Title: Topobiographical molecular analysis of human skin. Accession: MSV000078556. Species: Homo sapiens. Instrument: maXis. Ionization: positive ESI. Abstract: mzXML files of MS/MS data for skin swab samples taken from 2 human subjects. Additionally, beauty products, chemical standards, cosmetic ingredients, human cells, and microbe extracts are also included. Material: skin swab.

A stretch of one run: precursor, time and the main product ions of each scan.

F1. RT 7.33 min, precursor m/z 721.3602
123.039	28
175.139	27
185.134	37
221.145	27
225.122	28
361.250	31
365.142	100
471.240	59
493.906	28
543.348	33

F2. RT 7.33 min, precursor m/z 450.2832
125.096	4
186.190	5
187.149	5
239.148	11
335.207	5
369.298	100
370.298	15
371.301	8
404.220	4

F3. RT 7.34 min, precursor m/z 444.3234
117.088	10
133.086	16
151.096	59
159.063	10
245.913	8
273.210	8
285.283	12
347.315	100
348.318	42
364.341	11

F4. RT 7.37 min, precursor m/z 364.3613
132.988	53
134.094	58
151.099	100
197.219	53
289.174	53
293.045	53
347.308	53

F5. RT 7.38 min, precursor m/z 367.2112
107.073	5
142.944	5
151.097	10
184.888	6
243.106	6
347.312	9
348.316	5
365.135	100

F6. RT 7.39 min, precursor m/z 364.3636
107.075	15
133.087	50
142.938	24
151.096	66
153.103	16
285.284	15
345.199	15
347.316	100
348.321	28
348.350	20

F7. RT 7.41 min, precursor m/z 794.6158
115.112	37
117.068	30
139.105	33
173.154	53
176.169	31
390.257	29
406.310	29
790.605	57
791.616	100
792.631	41

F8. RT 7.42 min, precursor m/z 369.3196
211.250	34
273.277	100
274.285	39
274.885	36
367.145	46
367.185	43

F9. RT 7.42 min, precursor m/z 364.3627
111.120	36
133.086	44
151.096	100
163.074	26
347.321	58
348.314	24

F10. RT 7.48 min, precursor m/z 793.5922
107.966	26
269.163	23
290.230	23
332.229	24
337.102	23
549.511	28
563.369	26
773.578	25
789.620	100
790.620	79

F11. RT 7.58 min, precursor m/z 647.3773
142.939	100
143.944	59
208.928	57
265.101	81
331.178	59
369.795	59
526.683	59
527.394	65
609.464	57
644.618	65

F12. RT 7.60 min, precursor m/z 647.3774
117.092	36
177.115	71
204.153	40
239.084	56
337.103	100
338.110	37
369.351	33
527.391	64
567.445	76
568.452	50

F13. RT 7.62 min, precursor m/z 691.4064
239.084	82
299.726	44
309.227	35
329.303	36
359.273	35
571.417	100
572.425	71
590.440	42
611.472	80
670.165	35

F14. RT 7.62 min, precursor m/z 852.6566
196.890	25
231.094	23
232.198	26
326.851	25
347.274	56
368.153	25
621.414	31
691.368	26
848.659	100
849.658	65

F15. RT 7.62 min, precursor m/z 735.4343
142.936	27
239.088	26
247.915	21
287.146	19
309.127	22
615.444	100
616.449	39
634.468	25
655.499	24
656.493	22

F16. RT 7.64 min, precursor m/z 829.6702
115.111	11
117.089	7
173.153	100
174.159	11
175.132	12
231.195	48
232.201	12
289.235	20
291.219	12
309.285	11

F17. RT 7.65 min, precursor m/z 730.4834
173.152	5
240.126	5
284.178	7
303.222	9
307.258	5
615.440	10
633.455	100
634.459	43
635.459	16
649.418	9

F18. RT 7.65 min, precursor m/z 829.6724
115.111	24
117.090	12
173.153	100
174.158	12
175.133	7
231.195	46
289.238	17
291.218	5
347.281	6

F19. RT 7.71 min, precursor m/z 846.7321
115.110	79
173.153	97
177.110	25
231.195	68
289.239	35
339.285	28
405.311	34
435.212	31
523.385	28
829.628	100

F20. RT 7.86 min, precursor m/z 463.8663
115.111	50
173.153	54
214.154	34
233.176	36
243.177	28
383.315	69
452.852	49
453.351	31
455.328	99
455.829	100

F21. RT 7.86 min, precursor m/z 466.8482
173.152	68
214.156	60
243.182	95
272.192	51
272.697	53
455.331	56
455.824	100
456.332	59
456.828	41
463.835	70

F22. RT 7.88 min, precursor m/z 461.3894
115.111	39
173.154	54
214.155	51
231.198	34
362.334	29
383.314	100
452.848	93
453.353	60
455.327	99
455.833	63

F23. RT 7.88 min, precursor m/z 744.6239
115.110	34
117.091	36
133.088	41
173.153	75
175.131	37
185.133	37
233.173	34
269.719	51
347.275	36
727.554	100

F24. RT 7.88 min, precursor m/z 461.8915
115.112	28
173.154	35
231.195	26
241.195	24
269.722	26
383.313	100
452.850	75
453.353	30
455.326	87
455.828	41

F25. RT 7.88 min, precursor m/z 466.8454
173.152	76
214.153	26
243.176	47
272.197	26
383.307	26
384.316	74
455.330	96
455.831	100
463.844	29
464.342	45

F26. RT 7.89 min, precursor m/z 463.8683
115.111	31
173.154	40
214.156	41
243.175	22
383.313	100
384.317	26
452.850	30
453.353	32
455.328	88
455.829	37

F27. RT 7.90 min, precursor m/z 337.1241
156.964	100

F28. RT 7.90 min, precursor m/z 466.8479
115.113	66
231.193	63
383.312	80
384.321	63
385.316	57
455.326	78
455.827	100
456.824	56
464.268	57
464.344	60

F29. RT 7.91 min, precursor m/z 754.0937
115.110	12
117.093	12
173.152	16
231.192	12
233.177	9
365.128	11
485.256	16
751.575	100
752.075	60
752.575	31

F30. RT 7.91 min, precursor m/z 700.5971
108.084	20
133.084	36
177.112	70
265.169	32
309.183	26
337.102	25
357.334	32
358.335	20
683.532	100
684.531	33

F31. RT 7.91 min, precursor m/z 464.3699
115.110	11
118.092	11
173.153	54
185.132	14
214.155	10
215.126	11
231.197	23
371.238	13
383.313	100
384.314	31

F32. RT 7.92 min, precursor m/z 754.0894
117.092	37
173.153	24
233.170	7
743.057	9
750.413	12
751.571	94
751.647	13
752.074	100
752.178	8
752.577	48

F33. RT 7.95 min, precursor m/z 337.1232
264.231	100
335.124	69

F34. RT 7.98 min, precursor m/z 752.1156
115.110	87
116.076	34
117.092	48
173.153	100
175.132	50
231.194	50
327.770	37
347.300	37
676.562	39
743.561	46

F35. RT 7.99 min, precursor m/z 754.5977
116.115	5
117.088	10
159.138	8
173.154	11
233.168	10
743.056	7
751.572	64
752.073	100
752.577	31
753.073	19

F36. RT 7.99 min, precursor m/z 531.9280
251.190	4
279.140	5
499.364	4
529.276	15
529.407	100
530.409	39

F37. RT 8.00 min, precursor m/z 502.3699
133.086	6
151.096	6
175.018	6
177.112	6
195.123	10
365.130	12
405.355	100
406.363	14
407.369	9
422.382	7

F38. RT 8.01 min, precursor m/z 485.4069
133.085	16
141.110	19
151.099	17
195.123	25
257.080	15
269.861	15
405.359	100
406.357	20
465.406	13
483.363	15

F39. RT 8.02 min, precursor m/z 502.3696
133.083	6
177.111	5
195.122	14
405.356	100
406.362	34
407.361	6
422.386	6

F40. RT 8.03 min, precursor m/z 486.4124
115.112	11
133.082	11
134.093	14
173.153	23
195.124	33
199.120	14
232.201	15
387.274	11
405.356	100
406.360	51

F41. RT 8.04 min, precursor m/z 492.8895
115.113	31
173.154	71
214.155	38
272.199	39
481.874	93
482.372	69
482.874	37
484.349	100
484.849	30
485.347	35

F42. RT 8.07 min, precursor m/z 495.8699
115.111	32
185.134	25
214.154	26
243.176	39
484.349	68
484.854	74
485.352	35
492.862	100
493.364	78
493.865	42

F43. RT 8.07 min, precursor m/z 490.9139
115.111	16
173.152	40
214.153	18
301.216	19
481.873	100
482.373	37
482.873	21
484.350	60
484.852	33
485.353	24

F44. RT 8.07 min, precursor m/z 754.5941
115.111	15
117.090	11
173.152	22
231.193	12
233.172	8
743.052	11
751.572	87
752.074	100
752.578	51
753.077	31

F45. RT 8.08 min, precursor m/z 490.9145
115.111	25
173.153	43
214.155	23
231.196	21
301.220	16
481.870	100
482.375	54
482.874	20
484.349	85
484.852	28

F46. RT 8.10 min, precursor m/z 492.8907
115.111	37
173.154	96
214.155	32
231.196	37
481.872	94
482.373	59
484.349	100
484.852	69
485.352	31
490.385	31

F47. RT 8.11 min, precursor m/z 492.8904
115.112	39
173.154	97
214.155	30
231.196	34
243.177	31
481.871	85
482.372	74
484.349	100
484.849	57
490.386	29

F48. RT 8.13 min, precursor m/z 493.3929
115.111	34
173.154	64
175.133	26
481.870	53
482.374	60
482.868	31
484.350	100
484.851	84
485.354	32
490.887	41

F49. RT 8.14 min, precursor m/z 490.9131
115.112	25
173.152	31
214.159	20
231.195	18
243.173	16
481.871	100
482.373	50
482.876	21
484.349	90
484.852	39

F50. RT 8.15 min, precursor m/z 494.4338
115.113	75
117.091	34
173.152	100
185.133	43
214.154	57
231.200	57
272.196	38
429.274	49
449.381	57
487.316	45

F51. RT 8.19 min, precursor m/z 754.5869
115.112	13
117.091	12
173.154	8
215.152	7
231.194	8
233.172	7
751.575	83
752.077	100
752.578	48
753.080	24

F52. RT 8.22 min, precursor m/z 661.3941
133.086	25
142.935	37
241.203	27
265.111	32
313.106	27
541.412	100
542.403	28
543.414	33
581.477	37
582.482	45

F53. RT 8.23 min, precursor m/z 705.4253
195.064	16
243.214	15
267.050	17
279.153	17
283.112	24
365.135	100
366.128	17
585.433	25
586.435	50
603.434	18

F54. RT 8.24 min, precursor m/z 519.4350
115.111	19
173.154	41
214.154	17
269.717	14
298.743	17
510.893	100
511.396	44
511.896	20
513.369	34
513.869	22

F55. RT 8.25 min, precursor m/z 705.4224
142.939	31
265.108	32
287.146	28
332.170	24
365.137	100
366.142	29
585.434	56
586.439	95
587.434	27
625.473	37

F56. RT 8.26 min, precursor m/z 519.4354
115.112	18
173.154	37
231.195	11
269.719	14
289.240	10
510.893	100
511.394	50
511.894	22
513.369	34
513.871	20

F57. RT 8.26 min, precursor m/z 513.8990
115.111	30
173.154	92
174.158	40
214.155	39
231.195	37
233.175	34
298.742	40
347.281	33
510.891	66
511.392	100

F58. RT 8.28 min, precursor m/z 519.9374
115.111	22
173.154	59
231.195	18
269.719	18
298.740	17
510.893	100
511.394	75
511.896	31
513.369	43
513.873	28

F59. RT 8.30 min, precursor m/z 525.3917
173.154	19
214.155	16
272.195	17
513.370	19
513.871	49
514.371	21
521.883	42
522.384	100
522.887	55
523.386	31

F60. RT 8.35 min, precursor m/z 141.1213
95.901	24
98.069	16
112.087	100
113.091	22
115.976	24
139.051	23

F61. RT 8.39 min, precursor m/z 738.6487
145.122	100
146.127	18
173.154	14
217.179	30
289.236	24
361.295	17
362.297	12
433.360	20
505.417	12
721.588	28

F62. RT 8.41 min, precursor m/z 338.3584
100.074	83
107.966	63
135.111	73
169.153	70
184.893	70
219.219	43
268.277	67
303.299	47
321.314	100

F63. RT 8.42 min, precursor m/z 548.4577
173.152	36
231.195	27
233.174	19
298.741	30
327.757	19
539.915	100
540.415	84
540.915	44
542.393	24
542.891	19

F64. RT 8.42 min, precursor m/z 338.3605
107.966	54
114.093	62
121.101	51
134.091	56
184.172	51
191.183	56
223.249	59
282.282	54
303.298	74
321.314	100

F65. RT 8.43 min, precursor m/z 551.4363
115.111	27
173.152	28
539.913	49
540.414	62
540.913	30
542.389	50
542.900	43
548.425	86
548.927	100
549.431	65

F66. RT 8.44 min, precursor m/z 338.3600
128.109	81
137.133	73
151.150	81
163.151	81
167.924	88
316.153	100
321.316	62
322.313	85

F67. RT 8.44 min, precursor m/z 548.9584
115.111	19
117.090	17
173.153	39
231.195	12
233.176	10
539.913	100
540.416	71
540.918	37
542.394	46
542.895	25

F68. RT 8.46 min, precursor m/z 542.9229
115.111	30
117.090	44
173.152	100
231.196	45
243.176	27
272.197	35
289.239	28
539.911	70
540.413	56
540.911	30

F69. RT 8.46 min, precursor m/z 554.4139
173.153	17
214.152	12
272.194	10
542.396	25
542.892	29
543.396	28
550.905	83
551.406	100
551.906	52
552.408	21

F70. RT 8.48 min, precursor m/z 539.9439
115.112	31
117.091	26
173.154	100
214.156	16
231.196	33
233.174	21
243.175	13
269.719	25
298.740	20
405.319	13

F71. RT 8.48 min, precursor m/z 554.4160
115.111	8
173.154	14
214.155	8
542.391	11
542.893	19
543.396	13
550.904	56
551.406	100
551.907	64
552.412	15

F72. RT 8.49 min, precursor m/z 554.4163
173.154	17
214.155	9
272.196	10
542.390	15
542.893	23
543.393	15
550.906	64
551.406	100
551.908	52
552.408	21

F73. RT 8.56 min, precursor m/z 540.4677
115.112	32
117.090	23
173.153	100
214.157	43
231.194	35
233.175	36
272.199	23
298.738	27
299.242	23
327.760	23

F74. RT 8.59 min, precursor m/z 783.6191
115.108	14
117.092	22
173.154	16
231.193	13
233.177	14
563.397	12
780.590	54
781.095	100
781.598	42
782.102	38

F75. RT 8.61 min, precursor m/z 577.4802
173.153	50
233.174	20
298.736	22
327.765	15
568.934	100
569.435	57
569.940	32
570.440	18
571.414	31
571.916	26

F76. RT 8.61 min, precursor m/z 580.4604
173.153	33
233.175	39
568.932	31
569.434	50
569.932	35
571.911	25
577.446	99
577.949	100
578.449	61
578.955	23

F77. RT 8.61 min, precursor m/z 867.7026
115.109	42
142.168	42
173.157	100
174.143	49
175.131	67
231.198	84
233.178	54
255.228	40
311.929	40
330.238	46

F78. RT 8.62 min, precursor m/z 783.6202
115.110	17
173.154	17
174.158	14
232.191	10
233.174	13
773.100	11
780.593	92
781.093	100
781.604	54
782.096	28

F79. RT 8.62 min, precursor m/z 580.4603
115.110	17
173.154	26
231.194	22
568.935	41
569.436	35
569.934	28
571.409	22
577.449	83
577.950	100
578.450	44

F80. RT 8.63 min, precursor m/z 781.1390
117.090	39
173.151	100
174.155	31
175.132	33
231.194	54
233.172	29
314.240	24
588.686	21
772.088	24
772.579	40

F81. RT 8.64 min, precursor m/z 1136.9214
115.115	68
117.093	97
173.155	74
214.019	68
231.191	100
289.238	97
548.798	77
598.456	71
1119.853	68
1124.147	68

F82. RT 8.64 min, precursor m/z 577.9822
115.112	20
117.091	15
173.154	38
231.195	13
269.719	18
298.740	12
568.934	100
569.436	56
569.939	33
571.411	24

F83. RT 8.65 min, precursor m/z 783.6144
115.112	5
117.092	9
159.137	6
173.154	22
233.176	6
427.299	5
780.590	56
781.096	100
781.596	43
782.099	11

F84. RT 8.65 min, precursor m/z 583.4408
173.154	12
571.410	14
571.913	25
572.414	20
572.914	9
579.927	86
580.427	100
580.928	68
581.435	25
581.934	8

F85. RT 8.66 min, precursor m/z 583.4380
115.112	10
173.153	17
243.176	10
571.412	11
571.914	16
572.415	11
579.925	77
580.428	100
580.931	70
581.431	25

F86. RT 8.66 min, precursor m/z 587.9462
117.091	62
173.154	78
231.196	100
233.177	55
568.942	73
579.401	98
579.902	77
582.949	52
584.783	73
586.100	60

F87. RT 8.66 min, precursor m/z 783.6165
115.112	11
117.091	11
173.151	15
231.191	7
232.198	7
233.173	9
780.594	96
781.096	100
781.597	61
782.099	37

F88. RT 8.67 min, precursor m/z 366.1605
197.974	79
230.946	79
243.100	88
267.054	100
364.170	92

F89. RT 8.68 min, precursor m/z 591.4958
173.155	47
579.900	48
580.403	30
582.953	55
583.447	71
583.958	45
588.411	100
588.914	72
589.404	47
589.901	36

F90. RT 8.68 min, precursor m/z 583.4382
115.111	9
173.154	18
214.156	10
571.412	10
571.911	17
572.415	11
579.926	84
580.427	100
580.928	76
581.430	23

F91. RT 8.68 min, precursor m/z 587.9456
115.113	43
173.153	100
243.186	37
347.286	32
568.934	35
579.400	45
579.902	59
582.954	58
584.408	33
586.426	33

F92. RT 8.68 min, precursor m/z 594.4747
173.151	20
582.960	14
583.454	15
583.964	10
590.897	11
591.385	10
591.462	83
591.965	100
592.462	76
592.969	15

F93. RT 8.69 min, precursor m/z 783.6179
115.112	11
117.091	10
173.153	21
174.158	8
233.175	6
772.081	11
780.593	85
781.093	100
781.597	70
782.095	20

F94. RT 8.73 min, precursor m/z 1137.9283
115.079	45
115.110	84
117.092	71
173.153	100
192.949	47
231.191	75
289.235	53
1119.852	58
1120.811	62
1135.475	49

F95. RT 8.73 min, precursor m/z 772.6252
117.090	43
173.152	100
175.134	75
231.196	43
289.241	63
347.285	42
356.783	66
367.269	40
501.870	36
764.059	61

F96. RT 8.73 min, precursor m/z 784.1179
115.112	15
173.153	22
231.196	10
233.177	9
772.584	6
780.594	71
781.097	100
781.598	53
782.096	25
782.603	11

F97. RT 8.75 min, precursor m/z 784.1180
115.111	9
117.091	13
173.153	15
231.195	10
772.577	5
780.596	56
781.097	100
781.595	83
782.096	31
782.593	10

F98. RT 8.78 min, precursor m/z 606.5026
117.089	67
216.923	47
231.197	65
269.726	48
298.741	51
327.762	69
365.135	51
597.958	73
598.453	100
598.954	96

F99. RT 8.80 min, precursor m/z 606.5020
115.113	20
173.153	24
327.762	17
328.259	20
356.788	16
597.950	68
598.456	100
598.955	51
599.464	19
600.433	19

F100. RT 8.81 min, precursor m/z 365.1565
243.093	100
363.490	100
